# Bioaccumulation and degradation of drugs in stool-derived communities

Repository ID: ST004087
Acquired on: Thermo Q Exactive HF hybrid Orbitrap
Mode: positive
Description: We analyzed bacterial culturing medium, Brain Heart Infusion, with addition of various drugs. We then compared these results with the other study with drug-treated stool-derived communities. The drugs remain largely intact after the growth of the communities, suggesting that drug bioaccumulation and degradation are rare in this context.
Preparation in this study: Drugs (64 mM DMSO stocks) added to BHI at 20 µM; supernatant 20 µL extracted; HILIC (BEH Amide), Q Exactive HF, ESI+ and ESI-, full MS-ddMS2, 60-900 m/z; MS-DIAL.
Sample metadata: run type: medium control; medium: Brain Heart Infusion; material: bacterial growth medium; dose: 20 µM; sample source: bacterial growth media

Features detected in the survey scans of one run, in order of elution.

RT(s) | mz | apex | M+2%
136 | 223.1076 | 7.7e5 | -
136 | 86.9090 | 6.0e5 | -
136 | 427.2073 | 5.9e5 | -
136 | 249.1237 | 4.6e5 | -
136 | 260.1428 | 4.3e6 | -
136 | 477.2377 | 4.1e6 | -
136 | 84.0812 | 3.2e6 | -
136 | 196.0967 | 2.0e6 | -
136 | 287.1715 | 1.9e6 | -
136 | 215.1390 | 1.7e6 | -
136 | 199.0714 | 1.3e6 | -
136 | 182.9851 | 1.3e6 | -
136 | 601.3342 | 1.2e6 | -
136 | 359.2288 | 8.6e5 | -
136 | 213.1597 | 8.3e5 | -
136 | 417.2163 | 7.4e5 | -
136 | 201.1235 | 7.2e5 | -
136 | 477.2698 | 6.6e5 | -
136 | 712.4136 | 6.2e5 | -
136 | 489.2705 | 5.4e5 | -
136 | 445.3021 | 5.2e5 | -
136 | 180.1018 | 4.0e5 | -
137 | 146.0601 | 3.5e6 | -
137 | 499.1985 | 3.3e6 | -
137 | 553.3346 | 2.4e6 | -
137 | 591.2908 | 2.1e6 | -
137 | 269.1261 | 1.6e6 | -
137 | 96.3098 | 1.4e6 | -
137 | 96.3117 | 1.1e6 | -
137 | 268.2017 | 7.9e5 | -
137 | 247.0593 | 4.6e6 | -
137 | 210.1285 | 4.4e6 | -
137 | 91.0545 | 3.2e6 | -
137 | 144.0808 | 3.0e6 | -
137 | 159.0918 | 2.8e6 | -
137 | 145.1084 | 1.8e6 | -
137 | 515.1935 | 1.7e6 | -
137 | 132.0809 | 1.5e6 | -
137 | 206.0946 | 1.5e6 | -
137 | 121.0779 | 1.4e6 | -
137 | 370.1738 | 1.2e6 | -
137 | 190.0862 | 1.2e6 | -
137 | 207.1128 | 1.1e6 | -
137 | 114.8930 | 1.1e6 | -
137 | 192.0957 | 1.0e6 | -
137 | 166.6876 | 9.7e5 | -
137 | 165.4881 | 9.5e5 | -
137 | 272.1607 | 8.6e5 | -
137 | 354.9417 | 7.4e5 | -
137 | 240.1455 | 7.3e5 | -
137 | 170.0600 | 6.4e5 | -
137 | 121.0649 | 6.1e5 | -
137 | 105.0701 | 5.7e5 | -
137 | 102.0467 | 4.5e5 | -
137 | 315.1815 | 1.9e6 | -
137 | 130.0651 | 1.9e6 | -
137 | 545.1176 | 1.3e6 | -
137 | 93.0702 | 1.1e6 | -
138 | 282.0486 | 3.1e6 | -
138 | 457.1962 | 3.0e6 | -
138 | 317.9282 | 1.0e6 | -
138 | 303.2109 | 5.3e5 | -
138 | 409.9208 | 3.4e6 | -
138 | 252.0455 | 3.3e6 | -
138 | 528.9949 | 2.6e6 | -
138 | 399.2600 | 2.1e6 | -
138 | 404.1348 | 2.1e6 | -
138 | 437.2161 | 1.8e6 | -
138 | 244.0928 | 1.7e6 | -
138 | 315.9306 | 1.6e6 | -
138 | 112.0508 | 1.6e6 | -
138 | 146.1652 | 1.3e6 | -
138 | 331.1167 | 1.1e6 | -
138 | 378.1191 | 8.3e5 | -
138 | 602.3657 | 7.4e5 | -
138 | 158.1175 | 7.1e5 | -
139 | 131.1179 | 3.9e6 | -
139 | 206.8859 | 3.8e6 | -
139 | 124.9227 | 2.6e6 | -
139 | 411.0485 | 2.5e6 | -
139 | 114.0915 | 1.6e6 | -
139 | 471.2005 | 1.5e6 | -
139 | 201.0888 | 1.2e6 | -
139 | 302.1498 | 1.2e6 | -
139 | 79.9901 | 6.0e5 | -
139 | 290.8473 | 4.5e6 | -
139 | 433.2445 | 2.2e6 | -
139 | 293.9730 | 1.8e6 | -
139 | 459.8978 | 1.7e6 | -
139 | 465.1745 | 1.4e6 | -
139 | 249.1268 | 8.2e5 | -
139 | 280.8186 | 8.0e5 | -
139 | 375.9364 | 4.2e6 | -
139 | 377.0642 | 4.0e6 | -
139 | 132.5285 | 2.8e6 | -
139 | 131.6774 | 2.5e6 | -
139 | 427.2189 | 1.7e6 | -
139 | 301.0950 | 1.3e6 | -
139 | 461.0256 | 1.3e6 | -
139 | 377.9346 | 1.1e6 | -
139 | 403.1490 | 8.6e5 | -
139 | 558.3134 | 6.9e5 | -
139 | 488.0964 | 6.4e5 | -
139 | 441.2339 | 5.4e5 | -
140 | 265.1118 | 3.7e6 | -
140 | 173.1286 | 2.1e6 | -
140 | 524.3077 | 1.7e6 | -
140 | 195.1605 | 1.7e6 | -
140 | 345.1842 | 1.5e6 | -
140 | 75.0322 | 6.7e5 | -
140 | 294.2278 | 5.8e5 | -
140 | 327.0082 | 5.6e5 | -
140 | 305.0665 | 2.1e6 | -
140 | 242.1611 | 1.8e6 | -
140 | 227.1521 | 1.2e6 | -
140 | 264.1109 | 8.1e5 | -
140 | 562.2645 | 4.2e5 | -
141 | 209.1284 | 2.2e6 | -
141 | 431.2323 | 1.0e6 | -
141 | 548.3063 | 9.8e5 | -
141 | 469.1883 | 5.9e5 | -
141 | 289.1954 | 5.2e5 | -
141 | 295.1653 | 2.4e6 | -
141 | 618.2590 | 1.8e6 | -
141 | 332.2181 | 1.6e6 | -
141 | 359.2285 | 1.2e6 | -
141 | 70.0658 | 8.4e5 | -
141 | 656.2146 | 8.1e5 | -
141 | 88.1125 | 7.7e5 | -
141 | 391.2076 | 7.3e5 | -
141 | 125.0711 | 5.2e5 | -
142 | 330.1661 | 3.9e6 | -
142 | 203.2231 | 3.8e6 | -
142 | 196.0969 | 2.1e6 | -
142 | 360.1918 | 1.8e6 | -
142 | 588.3503 | 1.7e6 | -
142 | 227.1391 | 1.6e6 | -
142 | 300.0415 | 1.4e6 | -
142 | 230.1520 | 1.2e6 | -
142 | 631.3453 | 1.2e6 | -
142 | 550.7926 | 1.1e6 | -
142 | 102.1280 | 1.1e6 | -
142 | 366.2022 | 7.9e5 | -
142 | 164.1362 | 7.1e5 | -
142 | 84.0812 | 6.3e5 | -
142 | 425.2761 | 6.0e5 | -
142 | 171.1128 | 5.9e5 | -
142 | 104.1073 | 5.2e5 | -
142 | 144.1018 | 3.6e6 | -
142 | 233.0436 | 2.0e6 | -
142 | 711.3605 | 1.6e6 | -
142 | 368.1219 | 1.4e6 | -
142 | 239.1138 | 1.2e6 | -
142 | 765.4863 | 1.0e6 | -
142 | 213.1234 | 9.7e5 | -
142 | 562.2901 | 9.1e5 | -
142 | 384.1897 | 8.6e5 | -
142 | 114.0664 | 5.7e5 | -
142 | 626.3086 | 4.8e5 | -
142 | 141.0005 | 4.6e5 | -
142 | 360.1321 | 3.3e6 | -
142 | 182.0812 | 3.3e6 | -
142 | 212.1394 | 1.9e6 | -
142 | 160.0969 | 1.8e6 | -
142 | 270.1562 | 1.7e6 | -
142 | 479.2985 | 9.9e5 | -
142 | 689.4342 | 9.1e5 | -
142 | 379.2075 | 7.7e5 | -
142 | 403.2555 | 6.5e5 | -
142 | 226.0926 | 5.5e5 | -
142 | 404.1582 | 5.1e5 | -
142 | 350.1741 | 4.8e5 | -
143 | 313.1276 | 4.6e6 | -
143 | 318.2024 | 3.0e6 | -
143 | 358.1198 | 1.9e6 | -
143 | 356.1581 | 1.8e6 | -
143 | 839.4481 | 1.7e6 | -
143 | 539.3193 | 1.2e6 | -
143 | 87.0938 | 1.2e6 | -
143 | 242.1138 | 8.6e5 | -
143 | 232.0266 | 4.8e5 | -
143 | 275.1714 | 4.4e6 | -
143 | 326.2074 | 4.1e6 | -
143 | 320.1635 | 4.1e6 | -
143 | 553.2983 | 3.3e6 | -
143 | 617.3289 | 2.6e6 | -
143 | 859.3958 | 2.5e6 | -
143 | 461.2607 | 2.5e6 | 19
143 | 104.0709 | 2.0e6 | -
143 | 346.2338 | 1.9e6 | -
143 | 221.0920 | 1.5e6 | -
143 | 199.1079 | 8.4e5 | -
144 | 257.1475 | 3.6e6 | -
144 | 117.7252 | 2.8e6 | -
144 | 462.3034 | 4.2e6 | -
144 | 443.2864 | 2.9e6 | -
144 | 236.1624 | 2.4e6 | -
144 | 821.4400 | 1.8e6 | -
145 | 140.0682 | 2.3e6 | -
145 | 292.1655 | 3.2e6 | -
